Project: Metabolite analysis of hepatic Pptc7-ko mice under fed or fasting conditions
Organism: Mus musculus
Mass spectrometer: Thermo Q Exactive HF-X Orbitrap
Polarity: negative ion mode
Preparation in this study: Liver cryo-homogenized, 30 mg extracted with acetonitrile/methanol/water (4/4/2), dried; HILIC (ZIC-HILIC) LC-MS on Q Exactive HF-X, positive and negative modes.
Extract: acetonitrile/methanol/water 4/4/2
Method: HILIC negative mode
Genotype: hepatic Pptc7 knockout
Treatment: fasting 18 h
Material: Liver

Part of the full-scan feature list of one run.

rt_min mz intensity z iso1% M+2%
22.38 154.876 1.7e6 - - -
22.38 155.124 1.2e6 - - -
22.38 311.252 1.1e6 - - -
22.38 293.212 1.0e6 - - -
22.38 146.849 7.9e5 - - -
22.39 129.055 6.3e5 - - -
22.40 437.857 6.6e5 - - -
22.41 248.973 2.7e6 - - -
22.41 76.969 8.7e5 - - -
22.42 116.927 4.8e6 - - -
22.43 85.003 1.6e6 - - -
22.44 124.001 3.2e6 - - -
22.45 73.028 3.5e6 - - -
22.47 88.039 9.1e5 - - -
22.49 76.969 9.4e5 - - -
22.49 171.102 7.8e5 - - -
22.50 85.003 1.6e6 - - -
22.50 140.907 7.9e5 - - -
22.50 232.992 6.7e5 - - -
22.51 374.840 1.2e6 - - -
22.51 436.803 6.1e5 - - -
22.52 124.001 3.4e6 - - -
22.52 141.123 6.0e5 - - -
22.55 392.905 3.0e6 - - -
22.55 374.948 7.0e5 - - -
22.60 119.975 7.2e5 - - -
22.60 375.894 1.8e6 - - -
22.64 91.029 1.2e6 - - -
22.65 314.873 3.1e6 - - -
22.65 294.895 1.1e6 - - -
22.65 376.890 1.1e6 - - -
22.65 365.267 9.3e5 1 28 -
22.65 315.872 6.6e5 - - -
22.65 672.764 5.9e5 - - -
22.66 73.028 3.0e6 - - -
22.66 332.884 2.9e6 - - -
22.66 85.003 1.5e6 - - -
22.72 114.935 2.8e6 - - -
22.72 135.970 2.7e6 - - -
22.74 93.008 1.6e6 - - -
22.75 117.928 7.4e5 - - -
22.76 116.927 5.6e6 - - -
22.77 85.003 1.6e6 - - -
22.81 337.236 1.4e6 - - -
22.81 91.029 1.1e6 - - -
22.85 146.907 6.7e5 - - -
22.85 231.943 6.6e5 - - -
22.85 333.883 6.5e5 - - -
22.85 330.902 6.5e5 - - -
22.86 474.854 2.6e6 1 27 -
22.86 336.909 2.1e6 - - -
22.86 116.024 1.8e6 - - -
22.86 85.003 1.6e6 - - -
22.86 594.787 1.2e6 - - -
22.86 83.024 6.9e5 - - -
22.86 517.809 5.9e5 - - -
22.87 124.001 3.7e6 - - -
22.93 85.003 1.5e6 - - -
22.93 147.962 6.1e5 - - -
22.94 232.694 8.4e5 - - -
22.94 140.907 7.1e5 - - -
22.94 146.849 7.1e5 - - -
22.94 116.933 1.3e6 - - -
22.94 91.029 1.1e6 - - -
22.94 123.901 9.4e5 - - -
22.95 223.020 3.3e6 - - -
22.95 119.946 9.5e5 - - -
22.95 116.971 7.5e5 - - -
22.96 254.961 4.1e6 - - -
22.96 305.023 2.3e6 - - -
22.96 414.887 2.3e6 - - -
22.96 254.906 2.0e6 - - -
22.96 396.930 1.5e6 - - -
22.96 93.008 1.4e6 - - -
22.96 316.924 1.2e6 - - -
22.96 162.939 1.2e6 - - -
22.96 396.876 9.6e5 - - -
22.96 418.913 6.5e5 - - -
22.96 336.964 6.5e5 - - -
22.96 654.808 6.1e5 - - -
22.97 516.810 1.5e6 - - -
22.97 456.843 1.3e6 1 24 -
22.97 134.046 1.1e6 - - -
22.97 534.820 1.1e6 - - -
22.97 148.969 9.9e5 - - -
22.97 276.943 6.7e5 - - -
22.98 244.897 1.5e6 - - -
22.98 68.013 1.1e6 - - -
22.98 387.026 6.6e5 - - -
22.99 91.029 1.1e6 - - -
22.99 102.019 7.9e5 - - -
